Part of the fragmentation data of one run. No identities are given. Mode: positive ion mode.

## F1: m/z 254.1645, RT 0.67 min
# Dominant (> 70 %)
195.1143
# Minor (10–30 %)
196.1170, 167.1170, 154.0732, 125.0716
# Trace (≤ 10 %)
194.1226, 193.0966, 168.1272, 166.1342, 98.0638

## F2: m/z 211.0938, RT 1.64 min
# Dominant (> 70 %)
196.0628, 168.0701
# Major (30–70 %)
183.0901, 110.0654
# Minor (10–30 %)
184.0988, 169.0724, 144.0360, 130.1082, 83.0565
# Trace (≤ 10 %)
84.9551

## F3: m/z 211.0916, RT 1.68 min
# Dominant (> 70 %)
196.0634, 168.0684
# Major (30–70 %)
197.0663, 183.0911
# Minor (10–30 %)
184.0963, 170.0698, 169.0687, 143.9976, 140.0477, 70.0738

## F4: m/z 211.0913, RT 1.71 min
# Dominant (> 70 %)
168.0689
# Major (30–70 %)
196.0656, 183.0918
# Minor (10–30 %)
197.0677, 181.0780, 169.0696
# Trace (≤ 10 %)
193.0864, 182.0846, 110.0721, 104.0450

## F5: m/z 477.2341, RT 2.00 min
# Dominant (> 70 %)
229.1545
# Major (30–70 %)
378.1205, 157.0970
# Minor (10–30 %)
379.1255, 237.1241, 215.1379, 214.0556, 168.0681, 151.0634, 102.0565

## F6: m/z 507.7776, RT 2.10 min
# Dominant (> 70 %)
314.1702, 217.1176
# Major (30–70 %)
363.1758, 266.1200
# Minor (10–30 %)
476.2574, 474.2068, 473.2260, 346.1472, 246.1256, 110.0711

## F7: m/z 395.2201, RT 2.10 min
# Dominant (> 70 %)
110.0719
# Major (30–70 %)
266.1255, 249.0973, 217.1167
# Minor (10–30 %)
238.1265, 221.1035, 215.1039, 155.0920, 111.0777, 70.0686

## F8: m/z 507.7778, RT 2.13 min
# Dominant (> 70 %)
314.1715, 217.1179
# Major (30–70 %)
474.2115, 363.1740, 266.1264, 110.0730
# Minor (10–30 %)
346.1588, 345.1678, 237.1188, 155.0941

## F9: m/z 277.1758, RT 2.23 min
# Dominant (> 70 %)
211.1446, 183.1471, 169.1354, 70.0670
# Major (30–70 %)
86.0979
# Minor (10–30 %)
244.1267, 184.1502, 147.0797, 84.0419, 71.0697

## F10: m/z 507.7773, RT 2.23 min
# Dominant (> 70 %)
217.1172
# Major (30–70 %)
474.2121, 363.1762, 346.1519, 314.1750, 266.1244, 235.1268, 191.0801, 181.0932, 155.0953

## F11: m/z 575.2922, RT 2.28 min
# Dominant (> 70 %)
428.2112, 217.1326
# Major (30–70 %)
331.1608, 245.1255, 226.1188, 120.0799
# Minor (10–30 %)
429.2151, 323.1705, 234.1101, 218.1363

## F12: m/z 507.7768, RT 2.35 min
# Dominant (> 70 %)
217.1220
# Major (30–70 %)
314.1707
# Minor (10–30 %)
474.2191, 456.1942, 392.1686, 346.1581, 328.1723, 245.0940, 218.1207, 180.1145

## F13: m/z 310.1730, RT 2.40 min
# Dominant (> 70 %)
244.1667
# Major (30–70 %)
217.1369, 147.1156
# Minor (10–30 %)
227.1370, 226.1584, 130.0870, 120.0830, 104.0552, 84.0812, 70.0678

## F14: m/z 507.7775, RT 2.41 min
# Dominant (> 70 %)
217.1228
# Major (30–70 %)
363.1772, 314.1726, 266.1252, 246.1222, 181.0986
# Minor (10–30 %)
474.2140, 345.1659, 328.1628, 110.0723

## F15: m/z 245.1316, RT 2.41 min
# Dominant (> 70 %)
154.0768
# Minor (10–30 %)
245.1281, 217.1383, 70.0664
# Trace (≤ 10 %)
153.0623, 152.0625, 148.0726, 122.0860, 98.0467, 97.0418

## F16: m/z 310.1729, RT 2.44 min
# Dominant (> 70 %)
244.1676, 217.1351, 120.0814
# Major (30–70 %)
147.1146, 84.0812, 70.0647
# Minor (10–30 %)
300.1744, 218.1356, 130.0856, 104.0536

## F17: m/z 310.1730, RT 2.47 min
# Dominant (> 70 %)
244.1671
# Major (30–70 %)
217.1339, 147.1136, 120.0805, 70.0660
# Minor (10–30 %)
300.1690, 226.1555, 129.1013, 104.0538, 84.0823

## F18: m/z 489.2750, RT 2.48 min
# Dominant (> 70 %)
261.1235, 233.1298, 211.1442
# Major (30–70 %)
279.1346, 183.1496, 136.0768
# Minor (10–30 %)
376.1865, 263.1379, 245.1288, 116.0720

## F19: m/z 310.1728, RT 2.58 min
# Dominant (> 70 %)
244.1659
# Major (30–70 %)
217.1340, 147.1118, 120.0821, 104.0526, 70.0651
# Minor (10–30 %)
300.1738, 226.1572, 129.1080, 84.0836

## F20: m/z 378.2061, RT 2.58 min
# Dominant (> 70 %)
229.1568, 212.1049
# Major (30–70 %)
184.1080, 167.0814, 70.0688
# Minor (10–30 %)
309.1472, 239.1403, 203.0692, 183.1480, 157.0622

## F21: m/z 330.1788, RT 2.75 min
# Dominant (> 70 %)
217.1320, 169.0974
# Major (30–70 %)
298.1562, 199.1156, 183.1102, 141.1036, 120.0814
# Minor (10–30 %)
320.1589, 270.1716, 70.0644

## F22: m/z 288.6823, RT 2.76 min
# Dominant (> 70 %)
110.0717
# Minor (10–30 %)
251.1501, 223.1552, 178.1375, 116.0711, 70.0685
# Trace (≤ 10 %)
179.1315, 158.0687, 155.0952, 120.0697

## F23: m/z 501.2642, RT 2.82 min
# Dominant (> 70 %)
230.1144
# Major (30–70 %)
337.2242, 261.1268, 229.0988, 213.0882, 183.1519, 155.0829
# Minor (10–30 %)
233.1320, 136.0749, 120.0801

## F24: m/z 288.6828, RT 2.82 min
# Dominant (> 70 %)
110.0730
# Major (30–70 %)
223.1535, 178.1330, 116.0693
# Minor (10–30 %)
251.1478, 206.1304, 181.1113, 179.1426
# Trace (≤ 10 %)
271.1981, 86.0956

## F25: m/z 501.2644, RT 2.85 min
# Dominant (> 70 %)
230.1141
# Minor (10–30 %)
337.2247, 261.1275, 252.1358, 240.1729, 233.1247, 217.1329, 213.0859, 183.1501, 155.0844

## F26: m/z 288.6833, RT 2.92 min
# Dominant (> 70 %)
178.1346, 110.0736
# Major (30–70 %)
223.1557, 116.0710
# Minor (10–30 %)
251.1521, 224.1630, 206.1317, 179.1296, 93.0462
# Trace (≤ 10 %)
203.0596

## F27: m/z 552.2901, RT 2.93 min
# Dominant (> 70 %)
229.1550
# Major (30–70 %)
439.1909
# Minor (10–30 %)
342.1417, 324.2345, 244.1335, 230.1591, 211.1395, 183.1505, 169.1316, 71.0696

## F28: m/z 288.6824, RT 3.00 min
# Dominant (> 70 %)
110.0716
# Major (30–70 %)
223.1568
# Minor (10–30 %)
251.1467, 206.1290, 178.1336, 138.0684, 111.0710, 70.0686
# Trace (≤ 10 %)
177.1259, 161.1385

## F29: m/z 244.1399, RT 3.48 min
# Dominant (> 70 %)
159.0687
# Major (30–70 %)
158.0613
# Minor (10–30 %)
242.1537, 212.1024, 198.0897, 185.0815, 184.0739, 175.0581, 162.0540, 160.0695

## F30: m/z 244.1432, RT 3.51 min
# Dominant (> 70 %)
159.0681
# Major (30–70 %)
184.0765, 176.0650, 175.0656, 172.0794
# Minor (10–30 %)
212.1113, 188.0698, 183.0708, 160.0649, 146.0581

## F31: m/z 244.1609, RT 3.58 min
# Dominant (> 70 %)
159.0686
# Major (30–70 %)
242.1577, 184.0757, 175.0656
# Minor (10–30 %)
198.0952, 186.0858, 185.0774, 172.0743, 160.0721, 146.0617

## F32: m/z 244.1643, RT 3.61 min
# Dominant (> 70 %)
159.0695
# Major (30–70 %)
175.0608, 174.0601, 146.0585
# Minor (10–30 %)
242.1521, 188.0739, 185.0838, 184.0740, 172.0771, 147.0679

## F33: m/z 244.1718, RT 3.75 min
# Dominant (> 70 %)
244.1702
# Major (30–70 %)
159.0682
# Minor (10–30 %)
242.1499, 185.0805, 184.0766, 172.0752, 162.0549
# Trace (≤ 10 %)
176.0717, 158.0578, 147.0656

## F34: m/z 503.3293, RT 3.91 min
# Dominant (> 70 %)
244.1674
# Major (30–70 %)
260.1668
# Minor (10–30 %)
245.1731, 242.1537
# Trace (≤ 10 %)
433.1645, 294.1579, 271.7430, 261.1679, 243.1632, 159.0686

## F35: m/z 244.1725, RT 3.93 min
# Dominant (> 70 %)
244.1713
# Major (30–70 %)
159.0683
# Minor (10–30 %)
242.1537, 184.0770, 172.0759
# Trace (≤ 10 %)
186.0666, 185.0828, 173.0802, 160.0740, 158.0591

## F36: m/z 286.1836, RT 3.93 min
# Dominant (> 70 %)
286.1828
# Major (30–70 %)
184.0701
# Minor (10–30 %)
271.1870, 198.0975, 186.0504, 183.0676, 175.0602, 160.0772, 159.0673, 158.0572

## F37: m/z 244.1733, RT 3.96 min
# Dominant (> 70 %)
244.1717
# Major (30–70 %)
159.0688
# Minor (10–30 %)
172.0769
# Trace (≤ 10 %)
242.1555, 185.0847, 184.0774, 175.0623, 173.0811, 160.0713, 158.0594

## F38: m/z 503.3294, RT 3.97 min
# Dominant (> 70 %)
244.1717
# Major (30–70 %)
260.1651
# Minor (10–30 %)
261.1633, 245.1772
# Trace (≤ 10 %)
366.3799, 246.1742, 242.1515, 241.2252, 176.1248, 159.0674

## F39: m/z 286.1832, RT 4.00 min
# Dominant (> 70 %)
286.1814
# Major (30–70 %)
184.0764
# Minor (10–30 %)
270.1907, 198.0908, 183.0629, 175.0650, 160.0774, 159.0705
# Trace (≤ 10 %)
185.0845, 173.0840

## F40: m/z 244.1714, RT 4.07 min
# Dominant (> 70 %)
244.1725
# Major (30–70 %)
159.0701
# Minor (10–30 %)
242.1559, 184.0719, 175.0583, 172.0766, 160.0701
# Trace (≤ 10 %)
204.0694, 174.0580, 120.0798

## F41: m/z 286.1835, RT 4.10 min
# Dominant (> 70 %)
286.1837
# Major (30–70 %)
198.0913, 184.0755
# Minor (10–30 %)
202.0890, 175.0653, 172.0780, 160.0708, 159.0661, 158.0566, 146.0585

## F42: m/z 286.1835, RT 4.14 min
# Dominant (> 70 %)
286.1810
# Major (30–70 %)
184.0773
# Minor (10–30 %)
270.1840, 240.1422, 200.0730, 198.0891, 186.0605, 175.0633, 159.0688, 158.0618

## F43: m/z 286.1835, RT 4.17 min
# Dominant (> 70 %)
286.1801
# Major (30–70 %)
198.0916, 184.0747, 159.0673
# Minor (10–30 %)
270.1904, 199.0989, 186.0629, 185.0840, 172.0734, 160.0735

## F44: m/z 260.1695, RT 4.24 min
# Dominant (> 70 %)
260.1663
# Major (30–70 %)
175.0644
# Trace (≤ 10 %)
258.1748, 189.0759, 188.0715, 186.0591, 176.0676, 159.0683, 147.0686, 146.0607

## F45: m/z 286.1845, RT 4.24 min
# Dominant (> 70 %)
286.1822
# Major (30–70 %)
198.0916, 184.0764, 159.0688
# Minor (10–30 %)
199.0931, 183.0672, 175.0653, 172.0795, 162.0567, 158.0614

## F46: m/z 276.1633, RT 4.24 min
# Dominant (> 70 %)
175.0640
# Major (30–70 %)
276.1628, 274.1827
# Minor (10–30 %)
202.0900, 188.0708, 159.0706, 147.0680, 146.0620
# Trace (≤ 10 %)
176.0697, 162.0536

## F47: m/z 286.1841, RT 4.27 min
# Dominant (> 70 %)
286.1810
# Major (30–70 %)
198.0920, 184.0767, 159.0680
# Minor (10–30 %)
175.0623, 172.0744, 162.0545
# Trace (≤ 10 %)
185.0821, 183.0703, 174.0571

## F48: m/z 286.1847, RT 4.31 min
# Dominant (> 70 %)
286.1812
# Major (30–70 %)
198.0924, 159.0686
# Minor (10–30 %)
186.0850, 184.0759, 183.0678, 175.0626, 172.0752, 162.0554, 158.0602

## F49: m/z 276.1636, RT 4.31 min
# Dominant (> 70 %)
274.1828
# Major (30–70 %)
175.0640, 159.0698
# Minor (10–30 %)
276.1635, 202.0881, 188.0724, 186.0923, 147.0691
# Trace (≤ 10 %)
162.0564, 160.0689

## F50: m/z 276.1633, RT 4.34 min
# Dominant (> 70 %)
274.1836
# Major (30–70 %)
175.0638
# Minor (10–30 %)
188.0716, 186.0915, 176.0667, 162.0553, 159.0700, 146.0631
# Trace (≤ 10 %)
276.1668, 273.2097

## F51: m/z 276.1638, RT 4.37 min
# Dominant (> 70 %)
274.1830
# Major (30–70 %)
175.0637
# Minor (10–30 %)
273.2062, 188.0741, 186.0919, 162.0564, 159.0694
# Trace (≤ 10 %)
276.1628, 160.0701, 147.0694

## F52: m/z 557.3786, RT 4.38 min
# Dominant (> 70 %)
286.1813
# Major (30–70 %)
272.2001, 270.1868
# Minor (10–30 %)
288.1916, 273.2020, 271.1805
# Trace (≤ 10 %)
289.1941, 287.1875, 229.1534, 198.0951

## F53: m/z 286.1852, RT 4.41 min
# Dominant (> 70 %)
286.1815
# Major (30–70 %)
198.0920, 184.0764, 159.0685
# Minor (10–30 %)
186.0850, 183.0686, 175.0636, 172.0755, 162.0552, 158.0594

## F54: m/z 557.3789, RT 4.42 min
# Dominant (> 70 %)
286.1812, 270.1863
# Major (30–70 %)
272.2017
# Minor (10–30 %)
288.1930, 287.1868, 273.2029, 271.1867
# Trace (≤ 10 %)
284.1947, 240.1364, 198.0947

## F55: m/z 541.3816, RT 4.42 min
# Dominant (> 70 %)
270.1849
# Major (30–70 %)
272.1997
# Minor (10–30 %)
271.1873
# Trace (≤ 10 %)
286.1836, 284.2037, 274.1811, 273.2011, 268.1578, 186.0992, 84.0467

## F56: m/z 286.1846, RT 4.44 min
# Dominant (> 70 %)
286.1813
# Major (30–70 %)
198.0914, 184.0758, 159.0683
# Minor (10–30 %)
186.0868, 185.0813, 183.0699, 175.0628, 172.0759, 162.0557

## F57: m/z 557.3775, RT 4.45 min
# Dominant (> 70 %)
286.1826, 270.1846
# Major (30–70 %)
273.2042, 272.1998
# Minor (10–30 %)
289.2006, 288.1957, 287.1856, 271.1896
# Trace (≤ 10 %)
284.2004, 198.0893

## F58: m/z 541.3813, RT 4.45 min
# Dominant (> 70 %)
272.2010, 270.1844
# Minor (10–30 %)
271.1889
# Trace (≤ 10 %)
463.6642, 274.1998, 273.2057, 220.0590, 185.0831, 184.0733, 173.0918

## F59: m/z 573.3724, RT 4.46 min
# Dominant (> 70 %)
286.1795
# Major (30–70 %)
288.1965, 287.1797
# Minor (10–30 %)
272.2017
# Trace (≤ 10 %)
335.1564, 289.1992, 289.0420, 284.1972, 271.1861, 198.0855

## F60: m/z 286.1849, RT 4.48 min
# Dominant (> 70 %)
286.1815
# Major (30–70 %)
198.0918, 184.0752, 159.0683
# Minor (10–30 %)
186.0839, 183.0677, 175.0622, 172.0751, 162.0548, 158.0595

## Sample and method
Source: Pseudomonas aeruginosa
Mass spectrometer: microTOF LC
Genotype: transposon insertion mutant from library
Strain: PA14
Extract: ethyl acetate/methanol
Data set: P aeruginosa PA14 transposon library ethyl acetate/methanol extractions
